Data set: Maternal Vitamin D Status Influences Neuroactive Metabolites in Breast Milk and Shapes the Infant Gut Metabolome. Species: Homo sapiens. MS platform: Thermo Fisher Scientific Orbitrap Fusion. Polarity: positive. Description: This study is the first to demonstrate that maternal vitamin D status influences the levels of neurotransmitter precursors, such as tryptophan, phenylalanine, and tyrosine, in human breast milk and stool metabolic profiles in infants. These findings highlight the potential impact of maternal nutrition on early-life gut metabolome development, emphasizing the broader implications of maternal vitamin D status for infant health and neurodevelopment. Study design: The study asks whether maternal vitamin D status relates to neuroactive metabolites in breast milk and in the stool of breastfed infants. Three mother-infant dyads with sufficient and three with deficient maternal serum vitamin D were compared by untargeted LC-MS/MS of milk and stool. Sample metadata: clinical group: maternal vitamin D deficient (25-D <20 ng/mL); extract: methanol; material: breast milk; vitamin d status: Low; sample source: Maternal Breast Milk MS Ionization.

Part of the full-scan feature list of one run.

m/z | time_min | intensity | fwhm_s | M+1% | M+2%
147.0804 | 13.36 | 8.7e4 | 16 | - | -
371.2912 | 13.36 | 1.2e4 | 7 | - | -
129.0546 | 13.37 | 1.2e5 | 10 | - | -
372.3041 | 13.39 | 1.8e4 | 9 | - | -
592.3893 | 13.39 | 3.3e4 | 10 | - | -
575.3629 | 13.40 | 3.6e4 | 9 | 29 | -
620.4204 | 13.43 | 1.5e4 | 10 | - | -
371.3006 | 13.43 | 6.6e4 | 12 | - | -
201.9757 | 13.43 | 1.3e4 | 37 | - | -
265.1645 | 13.44 | 1.4e4 | 18 | - | -
371.3288 | 13.46 | 6.3e4 | 8 | - | -
371.3403 | 13.46 | 1.6e4 | 9 | - | -
502.3581 | 13.48 | 1.9e4 | 12 | - | -
129.0546 | 13.49 | 1.1e5 | 3 | - | -
128.1070 | 13.49 | 1.1e5 | 18 | 9 | -
474.3268 | 13.50 | 3.3e4 | 12 | 26 | -
114.0734 | 13.51 | 3.6e4 | 99 | - | -
457.3003 | 13.52 | 3.0e4 | 13 | 28 | -
295.2115 | 13.52 | 1.5e4 | 15 | - | -
636.4152 | 13.53 | 2.6e4 | 11 | - | -
371.2270 | 13.54 | 1.7e4 | 4 | - | -
131.0856 | 13.54 | 1.6e4 | 14 | - | -
619.3888 | 13.55 | 2.2e4 | 8 | 34 | -
371.3004 | 13.55 | 5.7e4 | 8 | 28 | -
157.1336 | 13.55 | 1.6e4 | 12 | - | -
129.0546 | 13.57 | 1.1e5 | 4 | - | -
400.2538 | 13.59 | 1.3e4 | 24 | - | -
518.3530 | 13.60 | 3.4e4 | 13 | - | -
217.1071 | 13.61 | 4.2e4 | 9 | - | -
239.0890 | 13.61 | 2.3e4 | 7 | - | -
142.1226 | 13.61 | 1.4e4 | 59 | - | -
207.1591 | 13.61 | 1.3e4 | 19 | - | -
171.1016 | 13.61 | 1.3e4 | 14 | - | -
501.3264 | 13.65 | 3.0e4 | 12 | - | -
322.1860 | 13.65 | 1.7e4 | 10 | - | -
546.3843 | 13.65 | 1.6e4 | 11 | - | -
191.0914 | 13.65 | 1.6e4 | 9 | - | -
277.1281 | 13.65 | 3.2e4 | 8 | - | -
152.9949 | 13.65 | 2.0e4 | 422 | - | -
173.0809 | 13.65 | 1.9e4 | 10 | - | -
294.1547 | 13.65 | 1.6e4 | 8 | - | -
150.0914 | 13.65 | 1.3e4 | 9 | - | -
259.1176 | 13.66 | 2.2e4 | 9 | - | -
129.0546 | 13.67 | 1.1e5 | 10 | - | -
372.3037 | 13.67 | 1.7e4 | 4 | - | -
332.2118 | 13.68 | 1.5e4 | 12 | - | -
345.2272 | 13.69 | 1.8e4 | 8 | - | -
165.0481 | 13.70 | 2.8e4 | 13 | - | -
201.9757 | 13.70 | 1.3e4 | 17 | - | -
117.0699 | 13.72 | 6.1e4 | 17 | 12 | -
247.1540 | 13.72 | 1.2e4 | 10 | - | -
240.1594 | 13.73 | 1.5e4 | 8 | - | -
371.3006 | 13.74 | 7.2e4 | 8 | 26 | -
354.2249 | 13.74 | 1.7e4 | 8 | - | -
195.1016 | 13.75 | 5.1e4 | 13 | - | -
562.3789 | 13.75 | 2.9e4 | 12 | 33 | -
545.3526 | 13.75 | 2.6e4 | 12 | - | -
212.1281 | 13.75 | 2.2e4 | 11 | - | -
149.0961 | 13.76 | 1.7e4 | 13 | - | -
383.2636 | 13.77 | 1.3e4 | 11 | - | -
590.4101 | 13.78 | 1.8e4 | 10 | - | -
243.0876 | 13.79 | 1.6e4 | 8 | - | -
165.9829 | 13.80 | 1.8e4 | 19 | - | -
129.0546 | 13.81 | 1.1e5 | 2 | - | -
201.9757 | 13.83 | 1.4e4 | 23 | - | -
400.2902 | 13.83 | 1.2e4 | 11 | - | -
171.1016 | 13.85 | 1.3e4 | 12 | - | -
129.0546 | 13.87 | 1.1e5 | 4 | - | -
606.4049 | 13.87 | 3.0e4 | 11 | - | -
589.3785 | 13.87 | 2.8e4 | 11 | 28 | -
283.0501 | 13.88 | 2.8e4 | 7 | - | -
284.0580 | 13.90 | 2.5e4 | 8 | - | -
286.0583 | 13.90 | 2.2e4 | 9 | - | -
634.4360 | 13.90 | 1.2e4 | 11 | - | -
211.0965 | 13.91 | 2.1e4 | 9 | - | -
129.0546 | 13.93 | 1.2e5 | 6 | - | -
185.1148 | 13.94 | 1.5e4 | 17 | - | -
219.1380 | 13.97 | 7.5e4 | 9 | 18 | -
444.3164 | 13.97 | 1.5e4 | 13 | - | -
371.3289 | 13.98 | 6.6e4 | 11 | - | -
427.2898 | 13.99 | 1.6e4 | 16 | - | -
372.3040 | 14.03 | 1.4e4 | 3 | - | -
185.1172 | 14.03 | 1.3e4 | 33 | - | -
129.0546 | 14.03 | 1.0e5 | 3 | - | -
633.4043 | 14.03 | 2.6e4 | 12 | 36 | -
223.1329 | 14.04 | 4.7e4 | 15 | 15 | -
129.0546 | 14.07 | 1.0e5 | 4 | - | -
339.2195 | 14.07 | 2.8e4 | 11 | 36 | -
471.3159 | 14.07 | 1.9e4 | 12 | - | -
371.3006 | 14.08 | 6.2e4 | 13 | - | -
488.3424 | 14.08 | 1.9e4 | 12 | - | -
165.0910 | 14.11 | 4.7e4 | 8 | 11 | -
271.1176 | 14.11 | 2.7e4 | 8 | - | -
253.1070 | 14.12 | 1.7e4 | 8 | - | -
210.5331 | 14.13 | 1.4e4 | 76 | - | -
235.1328 | 14.13 | 1.3e4 | 10 | - | -
129.0546 | 14.17 | 1.1e5 | 8 | - | -
163.0390 | 14.17 | 1.7e4 | 12 | - | -
371.3006 | 14.18 | 7.0e4 | 9 | 25 | -
361.2328 | 14.19 | 2.8e4 | 12 | 51 | -
532.3685 | 14.21 | 2.1e4 | 14 | 28 | -
515.3420 | 14.21 | 1.8e4 | 13 | 33 | -
369.7458 | 14.21 | 1.5e4 | 12 | - | -
371.2635 | 14.24 | 1.8e4 | 14 | - | -
383.2456 | 14.27 | 2.2e4 | 11 | 39 | -
288.0536 | 14.28 | 1.3e4 | 10 | - | -
129.0546 | 14.29 | 1.1e5 | 3 | - | -
331.2090 | 14.31 | 5.6e4 | 10 | 21 | -
576.3945 | 14.31 | 2.2e4 | 13 | - | -
559.3680 | 14.31 | 1.9e4 | 13 | - | -
286.1648 | 14.31 | 1.5e4 | 8 | - | -
354.2850 | 14.32 | 6.4e4 | 12 | 20 | -
371.3006 | 14.33 | 6.0e4 | 8 | 24 | -
198.1489 | 14.33 | 3.7e4 | 9 | - | -
207.1240 | 14.33 | 3.0e4 | 11 | - | -
603.3940 | 14.33 | 1.9e4 | 14 | - | -
326.2536 | 14.33 | 1.4e4 | 13 | - | -
164.1070 | 14.33 | 1.4e4 | 10 | - | -
165.9829 | 14.34 | 1.8e4 | 16 | - | -
129.0546 | 14.37 | 1.1e5 | 9 | - | -
371.3286 | 14.37 | 6.2e4 | 34 | - | -
371.3399 | 14.38 | 2.1e4 | 13 | - | -
371.2927 | 14.38 | 1.7e4 | 4 | - | -
214.1802 | 14.39 | 3.5e4 | 7 | 15 | -
620.4204 | 14.41 | 2.1e4 | 13 | - | -
127.1118 | 14.42 | 2.0e4 | 22 | - | -
372.3040 | 14.45 | 1.7e4 | 7 | - | -
371.3652 | 14.45 | 1.5e4 | 4 | - | -
213.1598 | 14.46 | 1.8e4 | 7 | - | -
127.0155 | 14.46 | 4.3e4 | 8 | - | -
205.0600 | 14.46 | 4.3e4 | 8 | - | -
129.0546 | 14.47 | 1.1e5 | 5 | - | -
647.4201 | 14.48 | 1.7e4 | 12 | - | -
184.0814 | 14.49 | 7.1e4 | 9 | - | -
228.1359 | 14.50 | 5.0e4 | 8 | - | -
165.9829 | 14.50 | 1.9e4 | 6 | - | -
369.3191 | 14.51 | 1.2e4 | 3 | - | -
323.2064 | 14.53 | 2.2e4 | 14 | - | -
345.1883 | 14.54 | 1.2e4 | 15 | - | -
368.2645 | 14.57 | 1.3e4 | 16 | - | -
371.3345 | 14.58 | 3.0e4 | 5 | - | -
196.1332 | 14.59 | 1.6e4 | 13 | - | -
372.3036 | 14.60 | 1.5e4 | 4 | - | -
346.2274 | 14.61 | 2.1e4 | 11 | 37 | -
376.7535 | 14.63 | 1.6e4 | 9 | - | -
130.1227 | 14.64 | 4.1e4 | 12 | - | -
371.2930 | 14.64 | 1.5e4 | 10 | - | -
368.2406 | 14.66 | 2.7e4 | 13 | 43 | -
129.0546 | 14.68 | 1.1e5 | 7 | - | -
371.3523 | 14.68 | 1.4e4 | 7 | - | -
172.1525 | 14.69 | 4.0e4 | 10 | - | -
201.9757 | 14.69 | 1.4e4 | 19 | - | -
129.0546 | 14.73 | 1.1e5 | 8 | - | -
390.2536 | 14.74 | 1.8e4 | 11 | - | -
372.3040 | 14.74 | 1.6e4 | 4 | - | -
156.1383 | 14.74 | 1.5e4 | 12 | - | -
152.0165 | 14.75 | 3.7e4 | 12 | - | -
144.1383 | 14.76 | 5.9e4 | 10 | 9 | -
371.3315 | 14.77 | 5.3e4 | 2 | - | -
371.3004 | 14.79 | 5.1e4 | 3 | 32 | -
297.0657 | 14.84 | 1.4e4 | 9 | - | -
298.0735 | 14.84 | 1.4e4 | 7 | - | -
129.0546 | 14.86 | 9.8e4 | 3 | - | -
371.3006 | 14.87 | 7.3e4 | 8 | 26 | -
300.0740 | 14.87 | 1.5e4 | 7 | - | -
274.2740 | 14.89 | 3.9e4 | 9 | - | -
371.2635 | 14.90 | 1.8e4 | 4 | - | -
165.9829 | 14.90 | 2.0e4 | 23 | - | -
301.0607 | 14.91 | 1.8e4 | 6 | - | -
371.3630 | 14.91 | 1.5e4 | 4 | - | -
115.9641 | 14.93 | 1.1e5 | 80 | - | -
269.1747 | 14.93 | 3.0e4 | 9 | - | -
371.2271 | 14.94 | 1.6e4 | 6 | - | -
371.3445 | 14.95 | 1.5e4 | 7 | - | -
371.3006 | 14.96 | 6.2e4 | 14 | 24 | -
363.1650 | 14.96 | 2.1e4 | 8 | - | -
617.4093 | 14.97 | 1.2e4 | 13 | - | -
188.9588 | 14.99 | 2.0e4 | 3 | - | -
129.0546 | 15.02 | 1.1e5 | 5 | - | -
353.2353 | 15.03 | 1.3e4 | 11 | - | -
155.9936 | 15.05 | 1.5e4 | 318 | - | -
129.0546 | 15.06 | 1.0e5 | 2 | - | -
200.2373 | 15.13 | 2.1e4 | 7 | - | -
371.3287 | 15.14 | 6.8e4 | 15 | - | -
129.0546 | 15.15 | 1.1e5 | 9 | - | -
371.2917 | 15.16 | 2.0e4 | 3 | - | -
371.3312 | 15.21 | 6.0e4 | 3 | - | -
125.0961 | 15.25 | 5.9e4 | 21 | 10 | -
192.0768 | 15.26 | 1.8e4 | 9 | - | -
288.2533 | 15.26 | 1.3e4 | 11 | - | -
129.0546 | 15.27 | 1.1e5 | 3 | - | -
372.3035 | 15.27 | 1.5e4 | 11 | - | -
367.2692 | 15.29 | 1.0e5 | 13 | 24 | -
214.2529 | 15.29 | 1.2e4 | 8 | - | -
384.2954 | 15.30 | 4.6e4 | 11 | 14 | -
389.2508 | 15.30 | 4.6e4 | 11 | 26 | -
412.3266 | 15.30 | 3.0e4 | 12 | - | -
200.1646 | 15.30 | 1.3e4 | 10 | - | -
129.0546 | 15.32 | 1.1e5 | 14 | - | -
156.1383 | 15.32 | 1.6e4 | 13 | - | -
225.1121 | 15.32 | 1.5e4 | 13 | - | -
371.3007 | 15.33 | 6.8e4 | 31 | - | -
403.0923 | 15.33 | 4.0e4 | 17 | 24 | -
371.2270 | 15.33 | 1.7e4 | 3 | - | -
371.3031 | 15.33 | 1.5e4 | 5 | - | -
500.9559 | 15.36 | 1.6e4 | 144 | - | -
244.2634 | 15.37 | 1.5e4 | 13 | - | -
101.5088 | 15.38 | 1.4e4 | 7 | - | -
338.2538 | 15.38 | 1.4e4 | 10 | - | -
288.2897 | 15.38 | 5.8e4 | 16 | - | -
293.1958 | 15.39 | 2.6e4 | 14 | 20 | -
371.3346 | 15.40 | 3.0e4 | 4 | - | -
371.2928 | 15.41 | 1.8e4 | 8 | - | -
372.3041 | 15.43 | 1.4e4 | 6 | - | -
136.0182 | 15.44 | 2.3e4 | 4 | - | -
230.2478 | 15.45 | 3.0e4 | 7 | 18 | -
371.3280 | 15.46 | 5.3e4 | 8 | - | -
136.0180 | 15.46 | 3.3e4 | 5 | - | -
371.3290 | 15.50 | 5.9e4 | 13 | - | -
398.2747 | 15.50 | 1.2e4 | 13 | - | -
255.0638 | 15.51 | 3.4e4 | 8 | - | -
381.2481 | 15.51 | 1.8e4 | 14 | - | -
228.0811 | 15.51 | 1.2e4 | 5 | - | -
179.1067 | 15.52 | 3.3e4 | 21 | 16 | -
327.1126 | 15.53 | 8.1e4 | 6 | 13 | -
229.0396 | 15.53 | 5.4e4 | 8 | - | -
136.0325 | 15.53 | 1.7e4 | 11 | - | -
373.1364 | 15.54 | 8.7e4 | 9 | 15 | -
137.0209 | 15.54 | 6.0e4 | 15 | 9 | -
109.0107 | 15.54 | 1.7e4 | 15 | - | -
136.0406 | 15.54 | 1.6e4 | 5 | - | -
111.5220 | 15.55 | 2.3e4 | 91 | - | -
129.0546 | 15.58 | 9.8e4 | 3 | - | -
139.0206 | 15.59 | 3.1e4 | 18 | - | -
138.0281 | 15.60 | 2.3e4 | 15 | - | -
136.0106 | 15.60 | 1.8e4 | 5 | - | -
136.0330 | 15.60 | 2.0e4 | 4 | - | -
201.9757 | 15.61 | 1.3e4 | 9 | - | -
129.0547 | 15.63 | 1.0e5 | 6 | - | -
372.3043 | 15.63 | 1.5e4 | 19 | - | -
207.0951 | 15.64 | 1.2e4 | 11 | - | -
371.3383 | 15.66 | 1.7e4 | 19 | - | -
371.3283 | 15.69 | 5.9e4 | 6 | - | -
178.1590 | 15.71 | 1.4e4 | 11 | - | -
371.2669 | 15.72 | 1.5e4 | 4 | - | -
173.1648 | 15.73 | 7.3e4 | 8 | 8 | -
312.0892 | 15.74 | 1.2e4 | 7 | - | -
129.0547 | 15.75 | 1.1e5 | 6 | - | -
314.0895 | 15.75 | 1.4e4 | 8 | - | -
201.9757 | 15.75 | 1.6e4 | 22 | - | -
213.1122 | 15.76 | 1.2e4 | 41 | - | -
371.3286 | 15.77 | 5.4e4 | 5 | - | -
140.0528 | 15.77 | 2.0e4 | 28 | - | -
311.0813 | 15.77 | 1.3e4 | 6 | - | -
213.1485 | 15.77 | 1.3e4 | 9 | - | -
371.2276 | 15.78 | 2.0e4 | 3 | - | -
129.0699 | 15.78 | 1.6e4 | 12 | - | -
123.0805 | 15.81 | 1.4e4 | 7 | - | -
180.1383 | 15.81 | 2.1e4 | 7 | - | -
129.0546 | 15.82 | 9.9e4 | 4 | - | -
371.3285 | 15.85 | 5.2e4 | 8 | - | -
123.0804 | 15.88 | 1.4e4 | 4 | - | -
129.0546 | 15.89 | 9.9e4 | 2 | - | -
371.3669 | 15.90 | 1.4e4 | 31 | - | -
129.0546 | 15.92 | 9.7e4 | 2 | - | -
371.3403 | 15.92 | 2.0e4 | 8 | - | -
123.0804 | 15.94 | 1.3e4 | 3 | - | -
244.1907 | 15.96 | 4.0e4 | 9 | - | -
170.1540 | 15.96 | 2.4e4 | 9 | - | -
371.3311 | 15.97 | 5.4e4 | 3 | - | -
226.1801 | 15.98 | 4.3e4 | 8 | - | -
123.0803 | 15.98 | 1.4e4 | 4 | - | -
310.0498 | 15.98 | 1.2e4 | 8 | - | -
117.0699 | 15.99 | 9.7e4 | 10 | 10 | -
219.1380 | 15.99 | 1.3e4 | 10 | - | -
219.0569 | 16.00 | 1.6e4 | 15 | - | -
372.3039 | 16.02 | 1.5e4 | 4 | - | -
162.1026 | 16.03 | 8.8e4 | 14 | 11 | -
449.2014 | 16.03 | 1.4e4 | 8 | - | -
201.9757 | 16.05 | 1.6e4 | 16 | - | -
138.9953 | 16.11 | 1.2e4 | 232 | - | -
372.3038 | 16.11 | 1.4e4 | 4 | - | -
403.0922 | 16.14 | 3.5e4 | 12 | - | -
372.3036 | 16.14 | 1.5e4 | 5 | - | -
371.3400 | 16.15 | 2.0e4 | 11 | - | -
173.0784 | 16.16 | 1.7e4 | 92 | - | -
419.1601 | 16.16 | 1.5e4 | 39 | - | -
276.1441 | 16.16 | 1.2e4 | 6 | - | -
220.5385 | 16.17 | 3.2e4 | 99 | - | -
180.1383 | 16.17 | 2.3e4 | 8 | - | -
186.1309 | 16.17 | 2.0e4 | 66 | - | -
304.0578 | 16.17 | 1.5e4 | 35 | - | -
369.3190 | 16.19 | 1.4e4 | 5 | - | -
129.0546 | 16.20 | 1.0e5 | 13 | - | -
221.0743 | 16.20 | 1.0e5 | 8 | 14 | -
371.2928 | 16.20 | 1.9e4 | 8 | - | -
136.0757 | 16.20 | 1.3e4 | 51 | - | -
270.9633 | 16.20 | 1.2e4 | 8 | - | -
372.3039 | 16.21 | 1.6e4 | 3 | - | -
268.9662 | 16.21 | 1.2e4 | 8 | - | -
110.0201 | 16.24 | 5.7e4 | 341 | - | -
425.3106 | 16.24 | 2.3e4 | 14 | 31 | -
214.1802 | 16.24 | 2.2e4 | 15 | - | -
217.9566 | 16.24 | 8.5e4 | 55 | - | -
371.3006 | 16.24 | 6.5e4 | 37 | - | -
442.3371 | 16.24 | 2.0e4 | 13 | - | -
301.0630 | 16.24 | 1.8e4 | 53 | - | -
129.0546 | 16.25 | 1.0e5 | 2 | - | -
227.1642 | 16.25 | 1.7e4 | 12 | - | -
371.2616 | 16.27 | 1.3e4 | 5 | - | -
148.0869 | 16.28 | 3.6e4 | 15 | - | -
129.0546 | 16.29 | 9.9e4 | 2 | - | -
304.0617 | 16.29 | 2.6e4 | 56 | - | -
387.3215 | 16.31 | 1.5e4 | 8 | - | -
117.0910 | 16.32 | 5.2e4 | 10 | - | -
129.0546 | 16.34 | 9.6e4 | 3 | - | -
139.1118 | 16.35 | 3.6e4 | 15 | - | -
115.9641 | 16.37 | 1.1e5 | 59 | - | -
371.3005 | 16.40 | 5.9e4 | 4 | - | -
316.3209 | 16.41 | 3.4e4 | 25 | - | -
371.3284 | 16.42 | 6.6e4 | 9 | - | -
272.2947 | 16.43 | 1.2e4 | 25 | - | -
129.0546 | 16.43 | 1.0e5 | 16 | - | -
371.3002 | 16.45 | 5.3e4 | 2 | - | -
452.1882 | 16.47 | 2.3e4 | 7 | 23 | -
351.2377 | 16.48 | 4.7e4 | 13 | - | -
396.2953 | 16.48 | 2.3e4 | 8 | - | -
191.1685 | 16.48 | 2.2e4 | 5 | - | -
332.0921 | 16.49 | 1.3e4 | 9 | - | -
219.1240 | 16.50 | 6.2e4 | 7 | - | -
135.5725 | 16.50 | 2.6e4 | 8 | - | -
309.1996 | 16.50 | 1.7e4 | 9 | 28 | -
295.1036 | 16.50 | 1.7e4 | 7 | - | -
165.0722 | 16.51 | 4.0e4 | 9 | - | -
275.1165 | 16.51 | 2.6e4 | 9 | - | -
116.1151 | 16.51 | 2.4e4 | 9 | - | -
234.2063 | 16.51 | 1.5e4 | 8 | - | -
207.0314 | 16.51 | 1.2e4 | 8 | - | -
368.2644 | 16.52 | 2.5e4 | 12 | - | -
238.0737 | 16.52 | 2.1e4 | 10 | - | -
371.2647 | 16.52 | 1.4e4 | 17 | - | -
144.5588 | 16.52 | 7.8e4 | 9 | - | -
434.2321 | 16.52 | 6.0e4 | 7 | 21 | -
230.0474 | 16.52 | 5.7e4 | 10 | 12 | 89
143.5586 | 16.52 | 5.6e4 | 10 | - | -
229.1200 | 16.52 | 5.5e4 | 9 | - | -
281.0601 | 16.52 | 4.9e4 | 10 | - | -
210.1377 | 16.52 | 3.7e4 | 6 | 30 | -
283.0605 | 16.52 | 3.2e4 | 10 | - | -
220.1218 | 16.52 | 2.6e4 | 6 | - | -
381.3207 | 16.52 | 2.5e4 | 7 | 27 | -
234.0432 | 16.52 | 2.2e4 | 9 | - | -
291.0889 | 16.53 | 7.6e4 | 8 | - | -
293.0892 | 16.53 | 6.0e4 | 8 | 12 | 39
208.1907 | 16.53 | 5.2e4 | 9 | - | -
218.1238 | 16.53 | 4.3e4 | 6 | 23 | -
373.2193 | 16.53 | 3.2e4 | 12 | 21 | -
145.5566 | 16.53 | 2.7e4 | 9 | - | -
403.3027 | 16.53 | 1.9e4 | 10 | - | -
285.0565 | 16.53 | 1.7e4 | 9 | - | -
288.0857 | 16.53 | 1.5e4 | 9 | - | -
219.6257 | 16.53 | 1.5e4 | 7 | - | -
261.1276 | 16.53 | 1.4e4 | 7 | - | -
205.1434 | 16.54 | 1.9e4 | 9 | - | -
286.0866 | 16.54 | 1.7e4 | 7 | - | -
251.1641 | 16.56 | 3.5e4 | 9 | 18 | -
166.0699 | 16.56 | 1.6e4 | 8 | - | -
372.3040 | 16.56 | 1.5e4 | 6 | - | -
583.4535 | 16.57 | 4.0e4 | 14 | 41 | -
150.0372 | 16.59 | 1.2e4 | 8 | - | -
371.3005 | 16.63 | 6.5e4 | 10 | - | -
371.3652 | 16.63 | 1.6e4 | 16 | - | -
371.3466 | 16.66 | 1.4e4 | 4 | - | -
201.9757 | 16.67 | 1.6e4 | 18 | - | -
372.3041 | 16.68 | 1.8e4 | 15 | - | -
325.0971 | 16.68 | 1.4e4 | 9 | - | -
257.2223 | 16.70 | 4.0e4 | 7 | 12 | -
237.1485 | 16.70 | 1.7e4 | 14 | - | -
155.1067 | 16.72 | 2.4e4 | 32 | - | -
371.2677 | 16.72 | 1.3e4 | 7 | - | -
365.1056 | 16.73 | 1.6e4 | 193 | - | -
371.3006 | 16.73 | 7.5e4 | 23 | - | -
371.2639 | 16.76 | 1.4e4 | 2 | - | -
137.9875 | 16.76 | 7.6e4 | 601 | - | -
163.0754 | 16.79 | 7.5e4 | 22 | - | -
199.9879 | 16.80 | 5.4e4 | 552 | - | -
261.1097 | 16.81 | 4.4e4 | 10 | - | -
284.1856 | 16.81 | 1.2e4 | 9 | - | -
112.5197 | 16.82 | 1.2e4 | 8 | - | -
239.1278 | 16.83 | 6.6e4 | 10 | 17 | -
369.3187 | 16.83 | 1.2e4 | 6 | - | -
371.2627 | 16.85 | 1.4e4 | 14 | - | -
129.0546 | 16.86 | 1.0e5 | 18 | - | -
372.3041 | 16.88 | 1.6e4 | 3 | - | -
251.1642 | 16.91 | 2.1e4 | 12 | - | -
201.9756 | 16.91 | 1.5e4 | 12 | - | -
171.9930 | 16.93 | 2.0e4 | 114 | - | -
543.9829 | 16.96 | 3.1e4 | 109 | - | -
158.9861 | 16.98 | 6.6e4 | 677 | - | -
516.2374 | 17.00 | 2.0e4 | 109 | - | -
